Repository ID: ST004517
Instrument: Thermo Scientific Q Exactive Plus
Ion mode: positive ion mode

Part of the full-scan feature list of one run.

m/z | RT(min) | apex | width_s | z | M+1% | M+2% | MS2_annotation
114.091 | 6.15 | 1.8e7 | 6 | - | - | - |
432.281 | 6.19 | 7.2e7 | 3 | 1 | 20 | 4 |
415.254 | 6.19 | 1.3e7 | 3 | 1 | 20 | 3 |
460.312 | 6.19 | 7.9e6 | 4 | 1 | 21 | 4 |
114.091 | 6.26 | 1.7e7 | 3 | - | - | - |
446.260 | 6.31 | 1.5e7 | 4 | 1 | 20 | 3 |
114.091 | 6.44 | 1.6e7 | 3 | - | - | - |
476.307 | 6.48 | 5.9e7 | 4 | 1 | 22 | 4 |
459.280 | 6.48 | 1.1e7 | 4 | 1 | 21 | 4 |
504.338 | 6.48 | 5.3e6 | 4 | 1 | 25 | 5 |
372.223 | 6.50 | 9.4e6 | 4 | 1 | 16 | 3 |
490.286 | 6.61 | 1.5e7 | 3 | 1 | 22 | 4 |
520.333 | 6.76 | 5.6e7 | 4 | 1 | 24 | 5 | undecaethylene glycol, C22H46O12 [M+NH4]+
503.307 | 6.76 | 1.0e7 | 4 | 1 | 24 | 4 |
114.091 | 6.83 | 1.4e7 | 16 | - | - | - |
416.249 | 6.86 | 9.8e6 | 4 | 1 | 19 | 3 |
534.312 | 6.88 | 1.2e7 | 11 | 1 | 24 | 5 |
564.359 | 7.00 | 5.1e7 | 4 | 1 | 27 | 6 |
547.333 | 7.00 | 9.1e6 | 3 | 1 | 26 | 6 |
227.092 | 7.02 | 1.4e7 | 4 | 1 | 12 | 1 |
369.118 | 7.08 | 5.1e6 | 3 | 1 | 18 | 3 |
360.129 | 7.10 | 2.1e7 | 3 | 1 | 16 | 2 | C15H22NO9+
343.103 | 7.10 | 1.5e7 | 3 | 1 | 16 | 2 |
114.092 | 7.10 | 1.4e7 | 57 | - | - | - |
209.081 | 7.10 | 5.0e6 | 3 | 1 | 11 | - |
578.339 | 7.13 | 1.1e7 | 10 | 1 | 28 | 6 |
460.276 | 7.17 | 9.2e6 | 4 | 1 | 21 | 4 | C19H42NO11+
608.386 | 7.21 | 3.5e7 | 4 | 1 | 29 | 6 | HO-PEG13-OH, C26H54O14 [M+NH4]+
296.184 | 7.21 | 7.7e6 | 4 | 2 | 27 | - |
591.359 | 7.21 | 5.6e6 | 4 | 1 | 30 | 7 |
622.365 | 7.35 | 9.6e6 | 10 | 1 | 28 | 7 |
339.108 | 7.36 | 9.0e6 | 3 | 1 | 16 | 2 |
652.412 | 7.42 | 2.9e7 | 4 | 1 | 32 | 8 |
335.223 | 7.42 | 2.4e7 | 4 | 2 | 32 | - |
326.710 | 7.42 | 2.1e7 | 4 | 2 | 31 | - |
318.197 | 7.42 | 1.8e7 | 4 | 2 | 31 | - |
504.302 | 7.45 | 8.4e6 | 4 | 1 | 24 | 5 |
206.082 | 7.49 | 7.4e6 | 4 | 1 | 11 | - | Indolelactic acid, C11H11NO3 [M+H]+
666.392 | 7.55 | 6.5e6 | 10 | 1 | 31 | 7 |
357.236 | 7.61 | 4.5e7 | 4 | 2 | 34 | - |
348.723 | 7.61 | 2.7e7 | 3 | 2 | 34 | - |
340.210 | 7.61 | 1.8e7 | 3 | 2 | 32 | - |
696.438 | 7.61 | 1.7e7 | 3 | 1 | 33 | 9 |
548.328 | 7.70 | 6.9e6 | 5 | 1 | 26 | 6 |
364.226 | 7.74 | 1.2e7 | 6 | 2 | 35 | - |
355.713 | 7.74 | 5.7e6 | 6 | 2 | 33 | - |
379.250 | 7.78 | 5.2e7 | 4 | 2 | 37 | - |
370.736 | 7.78 | 3.0e7 | 4 | 2 | 34 | - |
362.223 | 7.78 | 1.8e7 | 4 | 2 | 35 | - |
740.465 | 7.78 | 1.1e7 | 3 | 1 | 35 | 9 |
386.239 | 7.92 | 1.5e7 | 9 | 2 | 34 | - |
377.726 | 7.92 | 6.6e6 | 6 | 2 | 35 | - |
592.355 | 7.93 | 7.1e6 | 4 | 1 | 28 | 6 |
401.263 | 7.96 | 5.1e7 | 4 | 2 | 39 | - |
392.749 | 7.96 | 3.2e7 | 4 | 2 | 36 | - |
384.236 | 7.96 | 1.8e7 | 4 | 2 | 39 | - |
784.491 | 7.96 | 5.7e6 | 4 | 1 | 38 | 11 |
408.252 | 8.08 | 1.5e7 | 8 | 2 | 39 | - |
399.739 | 8.08 | 7.1e6 | 6 | 2 | 36 | - |
360.166 | 8.08 | 5.5e6 | 4 | 1 | 17 | 3 |
423.276 | 8.10 | 5.3e7 | 4 | 2 | 42 | - |
414.763 | 8.10 | 3.0e7 | 4 | 2 | 39 | - |
406.249 | 8.10 | 1.7e7 | 4 | 2 | 40 | - |
828.517 | 8.10 | 4.9e6 | 3 | 1 | 42 | 12 |
636.381 | 8.14 | 6.0e6 | 4 | 1 | 30 | 7 |
394.217 | 8.21 | 4.9e6 | 4 | 1 | 20 | 4 |
430.265 | 8.22 | 1.4e7 | 9 | 2 | 42 | - |
114.092 | 8.22 | 1.2e7 | 58 | - | - | - |
421.752 | 8.24 | 7.4e6 | 8 | 2 | 40 | - |
445.289 | 8.25 | 5.3e7 | 3 | 2 | 43 | - |
436.776 | 8.25 | 2.9e7 | 3 | 2 | 43 | - |
428.262 | 8.25 | 1.6e7 | 3 | 2 | 45 | - |
680.407 | 8.33 | 5.0e6 | 3 | 1 | 32 | 8 |
452.278 | 8.37 | 1.4e7 | 9 | 2 | 45 | - |
443.765 | 8.37 | 6.4e6 | 7 | 2 | 46 | - |
467.302 | 8.38 | 4.7e7 | 4 | 2 | 46 | - |
458.789 | 8.38 | 2.5e7 | 4 | 2 | 45 | - |
404.192 | 8.38 | 7.3e6 | 6 | 1 | 21 | 3 |
450.276 | 8.40 | 1.4e7 | 4 | 2 | 46 | - |
474.292 | 8.50 | 1.3e7 | 8 | 2 | 43 | - |
371.234 | 8.50 | 6.9e6 | 3 | 2 | 29 | - |
465.778 | 8.50 | 6.0e6 | 6 | 2 | 46 | - |
489.315 | 8.52 | 4.7e7 | 3 | 2 | 47 | - |
480.802 | 8.52 | 2.5e7 | 3 | 2 | 46 | - |
472.289 | 8.52 | 1.4e7 | 3 | 2 | 45 | - |
98.984 | 8.53 | 7.0e6 | 3 | - | - | - |
183.078 | 8.58 | 1.0e8 | 5 | 1 | 7 | 1 |
155.047 | 8.58 | 1.2e7 | 5 | 1 | 4 | 1 |
511.328 | 8.64 | 4.4e7 | 3 | 2 | 51 | - |
502.815 | 8.64 | 2.3e7 | 3 | 2 | 48 | - |
496.305 | 8.64 | 1.4e7 | 7 | 2 | 47 | - |
494.302 | 8.64 | 1.2e7 | 3 | 2 | 49 | - |
487.791 | 8.64 | 6.1e6 | 6 | 2 | 49 | - |
448.218 | 8.65 | 1.2e7 | 5 | 1 | 22 | 4 |
393.247 | 8.66 | 7.8e6 | 4 | 2 | 36 | - |
533.341 | 8.76 | 4.2e7 | 4 | 2 | 51 | - |
524.828 | 8.76 | 2.0e7 | 4 | 2 | 51 | - |
518.317 | 8.76 | 1.3e7 | 7 | 2 | 48 | - |
516.314 | 8.76 | 1.1e7 | 4 | 2 | 50 | - |
509.804 | 8.76 | 5.6e6 | 6 | 2 | 54 | - |
415.260 | 8.82 | 9.0e6 | 4 | 2 | 39 | - |
555.354 | 8.86 | 3.6e7 | 3 | 2 | 55 | - |
546.841 | 8.86 | 1.9e7 | 3 | 2 | 52 | - |
538.328 | 8.86 | 1.1e7 | 3 | 2 | 56 | - |
540.331 | 8.86 | 1.1e7 | 8 | 2 | 52 | - |
492.244 | 8.86 | 1.1e7 | 5 | 1 | 24 | 5 |
531.817 | 8.86 | 5.1e6 | 6 | 2 | 52 | - |
437.273 | 8.96 | 9.2e6 | 4 | 2 | 40 | - |
577.367 | 8.97 | 3.5e7 | 3 | 2 | 55 | - |
568.854 | 8.97 | 1.6e7 | 3 | 2 | 54 | - |
562.344 | 8.97 | 1.1e7 | 7 | 2 | 56 | - |
560.341 | 8.97 | 9.3e6 | 3 | 2 | 59 | - |
319.166 | 9.04 | 5.4e6 | 4 | 1 | 17 | 2 |
599.380 | 9.06 | 2.5e7 | 4 | 2 | 60 | - |
590.867 | 9.06 | 1.1e7 | 4 | 2 | 54 | - |
536.271 | 9.06 | 8.9e6 | 5 | 1 | 26 | 6 |
582.354 | 9.06 | 6.1e6 | 4 | 2 | 59 | - |
584.357 | 9.08 | 9.0e6 | 7 | 2 | 60 | - |
405.599 | 9.08 | 5.4e6 | 3 | 3 | 55 | - |
459.286 | 9.09 | 9.4e6 | 3 | 2 | 46 | - |
621.393 | 9.17 | 1.6e7 | 4 | 2 | 63 | - |
420.274 | 9.17 | 1.2e7 | 4 | 3 | 59 | - |
612.880 | 9.17 | 7.7e6 | 4 | 2 | 58 | - |
408.923 | 9.17 | 5.4e6 | 4 | 3 | 61 | - |
414.598 | 9.17 | 5.1e6 | 4 | 3 | 54 | - |
606.370 | 9.19 | 8.7e6 | 7 | 2 | 59 | - |
481.299 | 9.21 | 7.6e6 | 4 | 2 | 47 | - |
580.297 | 9.24 | 8.2e6 | 4 | 1 | 28 | 6 |
643.406 | 9.25 | 1.1e7 | 4 | 2 | 63 | - |
423.598 | 9.25 | 7.1e6 | 4 | 3 | 61 | - |
634.893 | 9.25 | 5.5e6 | 4 | 2 | 59 | - |
434.949 | 9.27 | 1.6e7 | 4 | 3 | 62 | - |
429.274 | 9.27 | 6.6e6 | 4 | 3 | 63 | - |
628.383 | 9.27 | 6.3e6 | 7 | 2 | 60 | - |
503.312 | 9.33 | 7.9e6 | 4 | 2 | 46 | - |
449.624 | 9.35 | 2.0e7 | 3 | 3 | 67 | - |
665.419 | 9.35 | 8.7e6 | 3 | 2 | 64 | - |
438.273 | 9.35 | 8.6e6 | 3 | 3 | 70 | - |
443.949 | 9.35 | 8.5e6 | 3 | 3 | 61 | - |
432.598 | 9.35 | 6.4e6 | 3 | 3 | 71 | - |
439.609 | 9.37 | 5.4e6 | 6 | 3 | 62 | - |
624.323 | 9.40 | 7.4e6 | 4 | 1 | 31 | 8 |
464.300 | 9.43 | 2.2e7 | 4 | 3 | 68 | - |
452.949 | 9.43 | 9.0e6 | 4 | 3 | 67 | - |
458.624 | 9.43 | 8.8e6 | 4 | 3 | 71 | - |
687.432 | 9.43 | 7.1e6 | 4 | 2 | 68 | - |
447.273 | 9.44 | 6.6e6 | 4 | 3 | 65 | - |
525.325 | 9.45 | 7.8e6 | 4 | 2 | 52 | - |
454.284 | 9.45 | 7.7e6 | 6 | 3 | 62 | - |
591.318 | 9.49 | 2.2e8 | 4 | 1 | 38 | 8 |
478.975 | 9.51 | 2.4e7 | 4 | 3 | 68 | - |
467.624 | 9.51 | 1.2e7 | 4 | 3 | 69 | - |
473.300 | 9.51 | 1.1e7 | 4 | 3 | 69 | - |
461.949 | 9.51 | 9.2e6 | 3 | 3 | 71 | - |
709.445 | 9.51 | 5.8e6 | 4 | 2 | 71 | - |
468.960 | 9.53 | 8.2e6 | 7 | 3 | 62 | - |
547.338 | 9.54 | 7.1e6 | 4 | 2 | 55 | - |
668.349 | 9.54 | 6.8e6 | 5 | 1 | 33 | 8 |
493.650 | 9.59 | 2.0e7 | 3 | 3 | 74 | - |
482.299 | 9.59 | 8.8e6 | 3 | 3 | 69 | - |
487.975 | 9.59 | 8.7e6 | 3 | 3 | 69 | - |
476.624 | 9.59 | 6.4e6 | 3 | 3 | 72 | - |
483.635 | 9.61 | 7.5e6 | 7 | 3 | 71 | - |
569.351 | 9.65 | 5.4e6 | 4 | 2 | 56 | - |
508.326 | 9.67 | 1.8e7 | 4 | 3 | 74 | - |
114.091 | 9.67 | 1.0e7 | 26 | - | - | - |
496.975 | 9.67 | 9.4e6 | 4 | 3 | 72 | - |
502.650 | 9.67 | 8.6e6 | 4 | 3 | 77 | - |
491.299 | 9.67 | 7.1e6 | 4 | 3 | 77 | - |
498.310 | 9.69 | 7.5e6 | 6 | 3 | 67 | - |
523.001 | 9.73 | 1.9e7 | 3 | 3 | 79 | - |
114.091 | 9.73 | 1.0e7 | 26 | - | - | - |
511.650 | 9.73 | 9.2e6 | 3 | 3 | 80 | - |
517.325 | 9.73 | 8.6e6 | 3 | 3 | 75 | - |
505.975 | 9.73 | 6.6e6 | 4 | 3 | 76 | - |
591.364 | 9.75 | 4.9e6 | 4 | 2 | 57 | - |
512.985 | 9.76 | 7.0e6 | 6 | 3 | 76 | - |
537.676 | 9.80 | 1.6e7 | 4 | 3 | 77 | - |
526.325 | 9.80 | 8.2e6 | 4 | 3 | 80 | - |
532.001 | 9.80 | 7.8e6 | 4 | 3 | 76 | - |
520.650 | 9.80 | 5.6e6 | 4 | 3 | 88 | - |
756.401 | 9.80 | 4.9e6 | 4 | 1 | 37 | 10 |
527.661 | 9.84 | 5.8e6 | 7 | 3 | 82 | - |
546.676 | 9.87 | 6.7e6 | 4 | 3 | 83 | - |
552.351 | 9.88 | 1.5e7 | 4 | 3 | 78 | - |
541.001 | 9.88 | 6.7e6 | 4 | 3 | 82 | - |
535.325 | 9.88 | 5.3e6 | 4 | 3 | 77 | - |
542.336 | 9.91 | 6.8e6 | 6 | 3 | 85 | - |
567.027 | 9.93 | 1.3e7 | 4 | 3 | 85 | - |
555.676 | 9.93 | 5.8e6 | 4 | 3 | 84 | - |
561.352 | 9.95 | 6.0e6 | 4 | 3 | 79 | - |
557.012 | 9.97 | 6.5e6 | 6 | 3 | 80 | - |
581.702 | 10.00 | 1.4e7 | 4 | 3 | 88 | - |
576.027 | 10.00 | 5.9e6 | 4 | 3 | 84 | - |
570.352 | 10.00 | 5.5e6 | 3 | 3 | 89 | - |
571.687 | 10.04 | 5.5e6 | 6 | 3 | 93 | - |
596.378 | 10.07 | 1.2e7 | 4 | 3 | 89 | - |
585.027 | 10.07 | 5.4e6 | 4 | 3 | 80 | - |
590.702 | 10.07 | 5.2e6 | 4 | 3 | 94 | - |
586.362 | 10.11 | 5.0e6 | 6 | 3 | 92 | - |
611.053 | 10.12 | 1.1e7 | 3 | 3 | 90 | - |
453.257 | 10.13 | 7.4e6 | 4 | 2 | 46 | - |
625.729 | 10.17 | 7.5e6 | 4 | 3 | 95 | - |
473.805 | 10.17 | 5.3e6 | 4 | 2 | 48 | - |
474.056 | 10.17 | 5.0e6 | 4 | - | - | - |
475.270 | 10.23 | 8.3e6 | 4 | 2 | 50 | - |
485.063 | 10.23 | 6.4e6 | 4 | - | - | - |
484.812 | 10.23 | 6.3e6 | 4 | 2 | 52 | - |
640.404 | 10.23 | 5.8e6 | 4 | 3 | 94 | - |
495.818 | 10.28 | 8.6e6 | 3 | 2 | 56 | - |
496.069 | 10.28 | 8.1e6 | 3 | - | - | - |
114.091 | 10.29 | 9.6e6 | 34 | - | - | - |
497.283 | 10.31 | 7.8e6 | 5 | 2 | 52 | - |
507.075 | 10.33 | 8.8e6 | 3 | - | - | - |
506.825 | 10.33 | 8.8e6 | 3 | 2 | 55 | - |
518.082 | 10.39 | 8.2e6 | 4 | - | - | - |
517.831 | 10.39 | 7.9e6 | 4 | 2 | 64 | - |
519.296 | 10.40 | 7.3e6 | 4 | 2 | 52 | - |
529.088 | 10.43 | 7.7e6 | 3 | - | - | - |
528.837 | 10.43 | 6.9e6 | 4 | 2 | 72 | - |
540.095 | 10.48 | 7.5e6 | 4 | - | - | - |
541.309 | 10.48 | 6.9e6 | 4 | 2 | 58 | - |
539.844 | 10.48 | 6.9e6 | 4 | 2 | 67 | - |
551.101 | 10.52 | 8.4e6 | 3 | 1 | 2 | - |
550.851 | 10.52 | 7.7e6 | 3 | 2 | 74 | - |
563.322 | 10.55 | 6.2e6 | 5 | 2 | 62 | - |
562.108 | 10.56 | 7.8e6 | 4 | 2 | 34 | - |
561.857 | 10.56 | 6.7e6 | 4 | 2 | 78 | - |
572.864 | 10.60 | 5.6e6 | 4 | 2 | 76 | - |
573.114 | 10.61 | 6.3e6 | 4 | - | - | - |
585.335 | 10.63 | 5.6e6 | 5 | 2 | 62 | - |
584.121 | 10.65 | 6.4e6 | 4 | 1 | 3 | - |
583.870 | 10.65 | 6.1e6 | 4 | 2 | 69 | - |
139.112 | 10.67 | 2.8e7 | 6 | 1 | 10 | - |
595.128 | 10.69 | 6.2e6 | 4 | 2 | 38 | - |
607.348 | 10.69 | 5.5e6 | 5 | 2 | 67 | - |
594.877 | 10.69 | 5.2e6 | 4 | 2 | 78 | - |
606.134 | 10.73 | 5.5e6 | 4 | - | - | - |
114.091 | 10.76 | 9.2e6 | 11 | - | - | - |
246.243 | 10.96 | 1.8e7 | 3 | 1 | 15 | - | C14H32NO2+
303.086 | 11.04 | 8.0e6 | 4 | 1 | 17 | - |
594.378 | 11.11 | 5.0e6 | 3 | - | - | - |
373.274 | 11.12 | 8.3e7 | 4 | 1 | 26 | 4 |
355.263 | 11.12 | 4.9e7 | 4 | 1 | 26 | 3 |
817.582 | 11.12 | 2.8e7 | 3 | 1 | 52 | 15 | C48H81O10+
391.284 | 11.12 | 2.3e7 | 4 | 1 | 27 | 3 |
426.321 | 11.12 | 1.8e7 | 4 | 1 | 25 | 3 |
114.091 | 11.12 | 9.5e6 | 29 | - | - | - |
538.337 | 11.37 | 1.8e7 | 3 | 1 | 33 | 7 | C29H48NO8+
447.129 | 11.42 | 1.2e7 | 3 | 1 | 23 | 4 |
464.155 | 11.42 | 9.3e6 | 3 | 1 | 24 | 4 |
429.118 | 11.42 | 8.5e6 | 3 | 1 | 24 | - | C22H21O9+
114.091 | 11.48 | 8.2e6 | 13 | - | - | - |
373.274 | 11.52 | 1.3e7 | 3 | 1 | 26 | - |
355.263 | 11.52 | 7.0e6 | 3 | 1 | 26 | - |
588.375 | 11.52 | 5.7e6 | 3 | 1 | 37 | - |
373.275 | 11.65 | 6.6e6 | 3 | 1 | 25 | - |
389.269 | 11.78 | 5.9e6 | 4 | 1 | 25 | - |
424.306 | 11.78 | 5.6e6 | 5 | 1 | 23 | 4 |
407.280 | 11.82 | 3.1e7 | 3 | 1 | 27 | 4 |
420.228 | 11.88 | 8.8e6 | 5 | 1 | 28 | - |
228.196 | 11.92 | 8.6e6 | 7 | 1 | 13 | - |
274.274 | 11.97 | 2.7e9 | 4 | 1 | 17 | 1 |
357.279 | 11.97 | 6.1e6 | 5 | 1 | 34 | - |
158.154 | 11.99 | 8.3e6 | 5 | 1 | 8 | - |
110.020 | 12.00 | 1.0e7 | 9 | - | - | - |
373.274 | 12.00 | 7.1e6 | 5 | 1 | 26 | - |
230.248 | 12.03 | 2.3e8 | 3 | 1 | 15 | 1 |
318.300 | 12.04 | 2.8e8 | 3 | 1 | 19 | 2 |
334.295 | 12.04 | 1.0e7 | 2 | 1 | 21 | - | C18H40NO4+
290.269 | 12.05 | 1.4e8 | 3 | 1 | 17 | 2 | C16H36NO3+
362.326 | 12.08 | 3.4e7 | 4 | 1 | 22 | 2 |
186.222 | 12.08 | 2.6e7 | 3 | 1 | 12 | - | C12H28N+
406.352 | 12.08 | 5.6e6 | 3 | - | - | - |
272.258 | 12.13 | 2.3e7 | 3 | 1 | 17 | - | C16H34NO2+
110.020 | 12.14 | 1.9e7 | 9 | - | - | - |
244.264 | 12.14 | 1.1e7 | 3 | 1 | 17 | - | C15H34NO+
113.964 | 12.14 | 9.1e6 | 11 | - | - | - |
154.990 | 12.16 | 7.0e6 | 11 | 1 | 4 | 7 |
98.512 | 12.17 | 1.8e7 | 12 | - | - | - |
288.289 | 12.21 | 3.0e7 | 3 | 1 | 19 | - |
640.397 | 12.22 | 6.0e6 | 5 | 2 | 80 | - |
817.581 | 12.23 | 1.0e9 | 3 | 1 | 54 | 16 | C48H81O10+
373.273 | 12.23 | 6.9e8 | 4 | 1 | 26 | 3 |
355.263 | 12.23 | 3.4e8 | 4 | 1 | 25 | 3 |
834.607 | 12.23 | 2.7e8 | 3 | 1 | 53 | 16 | C48H84NO10+
426.321 | 12.23 | 1.6e8 | 5 | 1 | 25 | 4 |
391.284 | 12.23 | 8.5e7 | 5 | 1 | 25 | 5 | cholic acid, C24H40O5 [M+H-H2O]+
90.953 | 12.23 | 2.9e7 | 2 | - | - | - |
468.331 | 12.23 | 2.1e7 | 3 | 1 | 26 | - |
799.570 | 12.23 | 1.5e7 | 3 | 1 | 57 | 15 | C48H79O9+
92.733 | 12.23 | 1.5e7 | 3 | - | - | - |
90.839 | 12.23 | 1.4e7 | 3 | - | - | - |
871.500 | 12.23 | 1.2e7 | 5 | 1 | 57 | 19 |
839.563 | 12.23 | 9.2e6 | 6 | 1 | 57 | 23 | C48H80NaO10+
91.064 | 12.23 | 8.1e6 | 3 | - | - | - |
92.844 | 12.23 | 7.4e6 | 3 | - | - | - |
97.424 | 12.23 | 6.3e6 | 3 | - | - | - |
91.054 | 12.23 | 5.0e6 | 3 | - | - | - |
228.232 | 12.27 | 7.8e6 | 4 | 1 | 12 | - | C14H30NO+
288.290 | 12.29 | 4.6e7 | 4 | 1 | 16 | 1 |
387.180 | 12.30 | 5.6e6 | 3 | 1 | 23 | - |
344.279 | 12.30 | 5.0e6 | 3 | - | - | - |
357.278 | 12.32 | 6.4e7 | 3 | 1 | 27 | 3 |
399.325 | 12.32 | 6.3e6 | 3 | 1 | 37 | - |
417.336 | 12.32 | 5.3e6 | 3 | 1 | 27 | - | C27H45O3+
593.333 | 12.40 | 1.3e8 | 3 | 1 | 37 | 8 |
297.170 | 12.40 | 1.2e7 | 4 | 2 | 39 | - |
647.252 | 12.40 | 4.9e6 | 4 | 1 | 41 | 16 |
358.295 | 12.46 | 8.5e6 | 3 | 1 | 21 | - | CAR 13:0, C20H39NO4 [M+H]+
98.512 | 12.48 | 3.1e7 | 15 | - | - | - |
415.211 | 12.49 | 1.1e7 | 3 | 1 | 27 | - |
432.238 | 12.49 | 6.5e6 | 3 | 1 | 29 | - |
113.964 | 12.52 | 1.6e7 | 20 | - | - | - |
318.300 | 12.52 | 1.1e7 | 3 | 1 | 18 | - |
288.290 | 12.53 | 2.4e7 | 6 | 1 | 18 | 1 |
302.305 | 12.55 | 1.0e7 | 3 | 1 | 19 | - |
98.512 | 12.57 | 3.6e7 | 10 | - | - | - |
391.284 | 12.61 | 1.0e7 | 3 | 1 | 29 | 42 |
376.305 | 12.65 | 8.3e6 | 3 | 1 | 20 | - |
110.020 | 12.66 | 4.1e7 | 42 | - | - | - |
98.512 | 12.66 | 3.3e7 | 3 | - | - | - |
113.964 | 12.66 | 1.7e7 | 19 | - | - | - |
286.274 | 12.66 | 1.5e7 | 6 | 1 | 18 | 2 | C17H36NO2+
154.990 | 12.66 | 1.4e7 | 43 | 1 | 4 | - |
111.020 | 12.66 | 9.4e6 | 26 | - | - | - |
89.507 | 12.66 | 6.0e6 | 39 | - | - | - |
300.289 | 12.69 | 5.1e7 | 3 | 1 | 19 | - |
282.279 | 12.69 | 9.0e6 | 3 | 1 | 18 | - |
316.321 | 12.70 | 2.0e7 | 4 | 1 | 20 | 2 |
616.462 | 12.72 | 6.8e6 | 6 | 1 | 34 | 9 |
119.084 | 12.72 | 5.4e6 | 4 | 1 | 9 | - |
415.211 | 12.73 | 4.0e8 | 3 | 1 | 27 | 4 |
432.238 | 12.73 | 2.3e8 | 3 | 1 | 26 | 4 |
846.441 | 12.73 | 7.3e7 | 3 | 1 | 56 | 16 |
531.273 | 12.73 | 4.9e7 | 3 | 1 | 35 | - |
119.085 | 12.73 | 3.5e7 | 3 | 1 | 9 | - |
437.193 | 12.73 | 1.5e7 | 5 | 1 | 24 | 4 |
281.138 | 12.73 | 1.4e7 | 3 | 1 | 18 | - | C15H21O5+
851.396 | 12.73 | 1.3e7 | 4 | 1 | 54 | 20 |
135.080 | 12.73 | 1.3e7 | 3 | 1 | 11 | - |
442.171 | 12.73 | 9.7e6 | 3 | 2 | 54 | - |
299.149 | 12.73 | 9.1e6 | 3 | - | - | - | C15H23O6+
235.069 | 12.73 | 9.1e6 | 4 | 2 | 33 | - |
528.373 | 12.73 | 8.1e6 | 5 | 1 | 27 | 5 |
255.582 | 12.73 | 7.7e6 | 4 | 2 | 26 | - |
397.201 | 12.73 | 5.2e6 | 3 | 1 | 28 | - | C24H29O5+
302.305 | 12.81 | 1.7e7 | 4 | 1 | 19 | 4 |
98.512 | 12.84 | 3.4e7 | 9 | - | - | - |
111.020 | 12.88 | 1.0e7 | 33 | - | - | - |
113.964 | 12.92 | 1.3e7 | 14 | - | - | - |
300.290 | 12.92 | 1.1e7 | 3 | 1 | 18 | - |
182.985 | 12.93 | 7.1e6 | 54 | - | - | - |
89.507 | 12.93 | 5.2e6 | 25 | - | - | - |
98.512 | 12.97 | 3.1e7 | 7 | - | - | - |
631.141 | 12.99 | 5.0e6 | 3 | 1 | 31 | - |
357.279 | 13.00 | 5.3e8 | 3 | 1 | 26 | 4 |
785.591 | 13.00 | 1.9e8 | 3 | 1 | 53 | 15 | C48H81O8+
375.289 | 13.00 | 5.6e7 | 3 | 1 | 25 | 4 |
339.268 | 13.00 | 1.8e7 | 3 | 1 | 23 | - |
812.551 | 13.00 | 9.4e6 | 3 | 2 | 93 | - |
87.287 | 13.00 | 9.4e6 | 2 | - | - | - |
488.245 | 13.00 | 6.1e6 | 5 | 1 | 31 | 20 |
586.416 | 13.01 | 7.1e6 | 6 | 1 | 32 | 5 |
674.504 | 13.01 | 6.4e6 | 5 | 1 | 36 | 8 |
419.352 | 13.03 | 1.1e7 | 3 | 1 | 29 | - | C27H47O3+
401.341 | 13.03 | 7.8e6 | 3 | 1 | 27 | - | C27H45O2+
829.654 | 13.03 | 6.1e6 | 3 | 1 | 52 | - |
98.512 | 13.09 | 2.4e7 | 5 | - | - | - |
400.342 | 13.13 | 1.4e7 | 3 | 1 | 30 | 6 | C23H46NO4+
417.296 | 13.16 | 6.3e6 | 3 | 1 | 20 | - | C21H41N2O6+
200.201 | 13.17 | 1.6e7 | 3 | 1 | 14 | - |
113.964 | 13.17 | 8.6e6 | 3 | - | - | - |
401.341 | 13.20 | 8.4e6 | 4 | 1 | 28 | 4 |
297.233 | 13.20 | 7.6e6 | 3 | 1 | 22 | - | N-(1-Methylheptyl)-N'-phenyl-1,4-benzenediamine, C20H28N2 [M+H]+
383.331 | 13.21 | 1.1e7 | 4 | 1 | 28 | 3 |
110.020 | 13.22 | 2.5e7 | 6 | - | - | - |
454.293 | 13.30 | 6.2e6 | 3 | 1 | 20 | - | LPE 16:0, C21H44NO7P [M+H]+
255.232 | 13.31 | 5.4e6 | 3 | 1 | 15 | - | C16H31O2+
114.091 | 13.34 | 5.1e6 | 8 | - | - | - |
638.186 | 13.35 | 6.5e6 | 3 | 1 | 37 | - |
383.331 | 13.37 | 7.5e6 | 4 | 1 | 31 | - | C27H43O+
454.389 | 13.37 | 7.4e6 | 4 | 1 | 33 | 6 |
110.020 | 13.41 | 1.7e7 | 23 | - | - | - |
594.160 | 13.45 | 1.1e7 | 2 | 1 | 33 | - |
114.091 | 13.49 | 5.1e6 | 25 | - | - | - |
258.243 | 13.50 | 1.2e7 | 8 | 1 | 16 | 1 | C15H32NO2+
366.285 | 13.50 | 7.3e6 | 4 | 1 | 18 | - | C18H40NO6+
704.515 | 13.50 | 6.2e6 | 3 | 1 | 39 | 9 |
660.489 | 13.51 | 1.7e7 | 3 | 1 | 35 | 8 |
410.311 | 13.51 | 7.3e6 | 3 | 1 | 21 | - |
454.337 | 13.51 | 5.8e6 | 3 | 1 | 25 | - | C22H48NO8+
616.463 | 13.54 | 2.7e7 | 3 | 1 | 34 | 7 |
572.437 | 13.55 | 5.3e7 | 3 | 1 | 31 | 6 |
528.410 | 13.56 | 1.2e8 | 3 | 1 | 29 | 5 |
511.384 | 13.56 | 5.6e6 | 3 | - | - | - |
533.365 | 13.56 | 5.5e6 | 4 | 1 | 31 | - |
484.384 | 13.58 | 1.8e8 | 3 | 1 | 27 | 5 |
467.357 | 13.58 | 9.5e6 | 3 | 1 | 21 | - | C24H51O8+
489.339 | 13.58 | 8.3e6 | 4 | 1 | 26 | - |
